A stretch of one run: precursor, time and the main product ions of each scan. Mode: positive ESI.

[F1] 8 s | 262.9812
{"mzs": [82.999, 101.011, 101.018, 104.994, 105.030, 128.959, 142.983, 143.020, 143.057, 162.006, 179.090, 180.120, 180.973, 180.982, 203.036, 203.071, 203.108, 204.934, 204.953, 221.099, 228.123, 246.180, 262.982], "intensities": [37, 68, 63, 624, 69, 31, 32, 615, 162, 121, 72, 91, 61, 94, 302, 135, 360, 97, 39, 141, 41, 42, 999]}

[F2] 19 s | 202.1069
{"mzs": [79.053, 85.029, 93.069, 105.072, 107.047, 121.055, 121.063, 121.070, 125.055, 128.045, 131.043, 139.071, 143.012, 149.053, 156.064, 156.074, 167.061, 167.096, 184.071, 184.092, 184.128, 185.075], "intensities": [136, 189, 234, 79, 378, 84, 231, 56, 86, 58, 59, 151, 92, 627, 96, 96, 888, 99, 173, 104, 121, 999]}

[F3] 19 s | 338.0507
{"mzs": [71.039, 73.036, 88.065, 90.062, 105.092, 141.068, 177.043, 179.040, 194.069, 196.066, 230.046, 232.043, 283.053, 285.049, 336.056, 338.047], "intensities": [167, 54, 227, 50, 54, 31, 935, 999, 47, 42, 52, 112, 62, 195, 33, 72]}

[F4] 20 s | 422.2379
{"mzs": [125.096, 153.090, 171.101, 199.093, 201.114, 215.126, 229.141, 239.165, 255.165, 257.177, 259.181, 341.194, 369.191, 387.204, 387.232, 405.210, 422.241], "intensities": [43, 63, 110, 68, 64, 61, 51, 48, 32, 290, 98, 64, 999, 569, 44, 236, 230]}

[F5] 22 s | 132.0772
{"mzs": [68.049, 69.069, 86.058, 86.095, 87.053, 90.053, 114.062], "intensities": [38, 36, 55, 498, 50, 999, 53]}

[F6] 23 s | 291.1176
{"mzs": [79.057, 96.925, 109.919, 112.895, 123.081, 124.084, 134.998, 136.943, 150.976, 151.074, 152.082, 169.085, 170.085, 187.001, 187.095, 193.001, 193.044, 208.934, 208.968, 208.981, 209.000, 209.015, 209.060, 215.069, 216.929, 231.041, 231.065, 231.106, 233.072, 255.153, 256.162, 273.153, 273.170, 274.173, 291.116], "intensities": [6, 21, 5, 12, 39, 9, 10, 16, 59, 12, 19, 32, 18, 9, 12, 34, 14, 6, 17, 7, 22, 19, 7, 16, 10, 6, 25, 6, 55, 6, 44, 6, 6, 85, 999]}

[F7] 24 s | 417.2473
{"mzs": [136.940, 138.938, 218.944, 220.941, 234.917, 236.915, 316.921, 318.919, 319.089, 319.150, 334.889, 335.124, 417.251], "intensities": [252, 200, 96, 123, 61, 148, 107, 340, 42, 152, 50, 999, 33]}

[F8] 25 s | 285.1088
{"mzs": [104.992, 120.966, 186.996, 199.134, 202.969, 203.047, 225.030, 285.109], "intensities": [48, 507, 55, 60, 999, 35, 35, 696]}

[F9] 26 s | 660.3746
{"mzs": [89.059, 136.941, 147.100, 177.113, 187.133, 191.132, 218.941, 234.919, 284.966, 300.948, 316.918, 398.918, 398.929, 425.145, 464.930, 464.958, 467.371, 480.922, 480.942, 496.881, 562.776, 562.926, 578.250, 578.276, 607.248, 611.323, 611.349, 611.848, 625.361, 646.429, 660.373], "intensities": [6, 18, 9, 7, 7, 8, 14, 6, 9, 16, 25, 8, 7, 10, 5, 8, 5, 11, 16, 6, 8, 31, 10, 6, 9, 9, 6, 5, 20, 5, 999]}

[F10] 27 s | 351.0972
{"mzs": [104.992, 136.939, 154.092, 171.102, 211.136, 229.146, 230.150, 252.912, 253.064, 253.125, 258.178, 268.995, 269.040, 269.074, 269.115, 291.087, 291.134, 315.220, 316.221, 334.223, 351.097], "intensities": [6, 8, 6, 7, 6, 6, 8, 6, 6, 10, 7, 21, 10, 13, 19, 10, 5, 12, 100, 17, 999]}

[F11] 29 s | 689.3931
{"mzs": [409.162, 425.137, 426.141, 427.143, 437.196, 453.166, 484.302, 591.291, 607.264, 654.395, 687.208, 689.398], "intensities": [144, 676, 23, 45, 25, 37, 24, 293, 122, 43, 21, 999]}

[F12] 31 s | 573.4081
{"mzs": [59.052, 89.061, 101.098, 103.074, 131.107, 133.086, 145.123, 147.100, 159.137, 177.110, 189.148, 191.129, 203.168, 205.146, 219.160, 235.153, 263.188, 278.705, 349.253, 367.225, 371.224, 425.138, 442.305, 502.386, 513.180, 538.422, 556.371, 556.407, 564.892, 568.054, 571.588, 573.408], "intensities": [23, 32, 13, 9, 10, 38, 30, 21, 28, 24, 15, 21, 10, 10, 9, 12, 10, 12, 9, 10, 16, 10, 10, 10, 18, 13, 11, 28, 114, 13, 13, 999]}

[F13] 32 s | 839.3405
{"mzs": [425.136, 453.167, 839.338], "intensities": [366, 999, 122]}

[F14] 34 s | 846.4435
{"mzs": [119.086, 135.081, 281.138, 295.118, 397.201, 415.210, 432.236, 846.437], "intensities": [137, 57, 118, 36, 40, 999, 457, 175]}

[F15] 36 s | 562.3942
{"mzs": [171.101, 257.175, 271.192, 343.247, 357.262, 415.211, 441.285, 527.356, 544.328, 545.365], "intensities": [34, 98, 111, 44, 54, 42, 167, 999, 33, 324]}

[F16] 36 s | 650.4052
{"mzs": [119.087, 203.139, 219.174, 415.212, 432.239, 650.408], "intensities": [46, 24, 603, 182, 34, 999]}

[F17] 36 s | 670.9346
{"mzs": [89.061, 131.105, 133.087, 145.124, 147.105, 189.146, 203.168, 256.169, 415.219, 416.210, 432.234, 433.244, 437.184, 438.195, 453.160, 611.149, 661.469, 668.609, 670.936], "intensities": [26, 20, 23, 21, 13, 23, 24, 20, 34, 50, 44, 43, 58, 23, 99, 45, 19, 14, 999]}

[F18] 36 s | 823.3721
{"mzs": [409.162, 437.194, 453.170, 823.366], "intensities": [243, 999, 52, 288]}

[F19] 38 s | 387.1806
{"mzs": [93.074, 105.071, 119.051, 121.066, 133.067, 147.067, 175.016, 227.050, 231.081, 267.122, 275.069, 281.103, 331.130, 369.180, 387.185], "intensities": [18, 587, 23, 96, 24, 21, 128, 19, 19, 42, 40, 27, 312, 23, 999]}

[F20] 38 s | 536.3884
{"mzs": [59.053, 89.062, 101.098, 103.075, 115.112, 131.107, 133.086, 145.121, 147.100, 159.136, 177.113, 189.152, 191.129, 203.164, 205.144, 247.188, 249.168, 271.697, 279.185, 281.054, 293.193, 307.736, 337.221, 438.198, 451.328, 453.174, 454.169, 501.328, 518.325, 519.189, 519.225, 519.341, 527.875, 528.375, 534.677, 536.389], "intensities": [25, 42, 18, 20, 14, 26, 43, 23, 30, 44, 14, 16, 26, 33, 13, 30, 15, 13, 13, 16, 15, 17, 14, 38, 15, 38, 414, 28, 19, 30, 19, 23, 240, 14, 18, 999]}

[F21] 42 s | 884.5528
{"mzs": [119.087, 133.089, 147.107, 159.142, 262.207, 322.258, 339.233, 415.209, 415.313, 432.225, 432.234, 437.201, 438.196, 452.341, 453.166, 453.347, 453.376, 454.172, 455.169, 456.171, 467.182, 468.179, 469.180, 469.219, 469.269, 469.295, 470.186, 470.220, 470.279, 470.303, 470.381, 563.264, 867.453, 884.555], "intensities": [25, 27, 19, 29, 12, 21, 28, 145, 16, 36, 70, 201, 235, 24, 366, 65, 16, 329, 108, 57, 50, 25, 349, 223, 25, 25, 244, 175, 71, 17, 33, 18, 11, 999]}

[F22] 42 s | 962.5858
{"mzs": [257.174, 343.250, 415.219, 427.285, 437.198, 453.168, 454.161, 512.117, 513.341, 531.351, 531.397, 547.095, 547.353, 548.266, 548.325, 548.377, 616.175, 617.172, 618.176, 962.598], "intensities": [39, 18, 31, 22, 37, 17, 39, 44, 392, 280, 23, 18, 46, 44, 94, 549, 49, 91, 29, 999]}

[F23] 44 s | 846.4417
{"mzs": [119.086, 135.081, 281.139, 415.210, 432.237, 846.439], "intensities": [110, 37, 91, 999, 294, 117]}

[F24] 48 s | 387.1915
{"mzs": [83.052, 175.016, 227.049, 231.077, 257.059, 258.063, 275.065, 313.119, 314.124, 327.079, 331.131, 370.188, 387.192], "intensities": [71, 274, 29, 35, 41, 56, 86, 231, 653, 33, 599, 923, 999]}

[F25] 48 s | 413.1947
{"mzs": [59.052, 83.051, 100.115, 105.067, 107.088, 111.046, 115.110, 119.084, 133.065, 134.086, 135.082, 151.074, 171.115, 263.131, 279.123, 338.226, 395.193, 396.303, 404.304, 404.803, 413.196], "intensities": [47, 49, 32, 36, 43, 44, 35, 42, 999, 82, 45, 47, 51, 281, 642, 59, 89, 122, 39, 117, 919]}

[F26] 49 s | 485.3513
{"mzs": [59.052, 88.114, 89.062, 89.116, 101.062, 101.098, 103.078, 115.111, 133.086, 145.121, 147.103, 159.139, 173.156, 177.113, 189.145, 191.129, 203.164, 218.183, 264.208, 281.249, 317.268, 334.291, 350.278, 390.346, 396.337, 404.363, 413.340, 414.344, 431.357, 432.353, 449.366, 450.366, 467.369, 468.377, 476.843, 485.354], "intensities": [63, 46, 57, 18, 18, 24, 19, 28, 64, 24, 36, 53, 32, 26, 22, 41, 35, 30, 23, 21, 31, 21, 23, 65, 35, 136, 26, 149, 23, 331, 43, 299, 60, 314, 354, 999]}

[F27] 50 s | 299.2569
{"mzs": [67.053, 69.072, 81.076, 83.085, 95.088, 96.953, 97.103, 98.977, 109.103, 111.122, 112.927, 123.120, 125.130, 130.939, 133.104, 135.081, 145.104, 153.009, 156.100, 161.143, 165.088, 165.126, 187.000, 198.139, 239.133, 243.066, 245.232, 257.965, 263.231, 263.246, 264.203, 267.200, 281.137, 281.250, 282.144, 299.257], "intensities": [52, 45, 43, 97, 107, 127, 61, 54, 72, 44, 53, 83, 56, 519, 57, 39, 205, 72, 41, 63, 64, 64, 439, 58, 473, 172, 91, 40, 207, 65, 40, 102, 56, 999, 56, 170]}

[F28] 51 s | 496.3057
{"mzs": [83.084, 100.113, 119.087, 133.092, 177.111, 263.121, 263.134, 317.247, 355.284, 397.200, 425.325, 425.348, 433.379, 437.184, 437.202, 438.191, 443.305, 443.349, 461.330, 461.356, 478.396, 479.317, 479.356, 479.393, 496.305], "intensities": [22, 116, 22, 7, 7, 5, 5, 7, 8, 31, 8, 8, 5, 21, 25, 29, 14, 15, 11, 34, 32, 11, 6, 7, 999]}

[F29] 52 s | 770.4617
{"mzs": [283.170, 339.232, 415.212, 770.463], "intensities": [241, 999, 82, 894]}

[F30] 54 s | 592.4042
{"mzs": [287.186, 301.199, 315.218, 329.232, 471.297, 499.325, 557.367, 575.372, 592.405], "intensities": [38, 44, 42, 76, 84, 183, 999, 36, 511]}

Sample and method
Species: Homo sapiens
This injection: method: positive mode; material: postmortem serum; clinical group: Sudden Infant Death Syndrome
Dataset: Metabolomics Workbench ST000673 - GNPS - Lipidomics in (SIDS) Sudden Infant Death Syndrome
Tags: Metabolomics Workbench, ST000673, MS analysis
Repository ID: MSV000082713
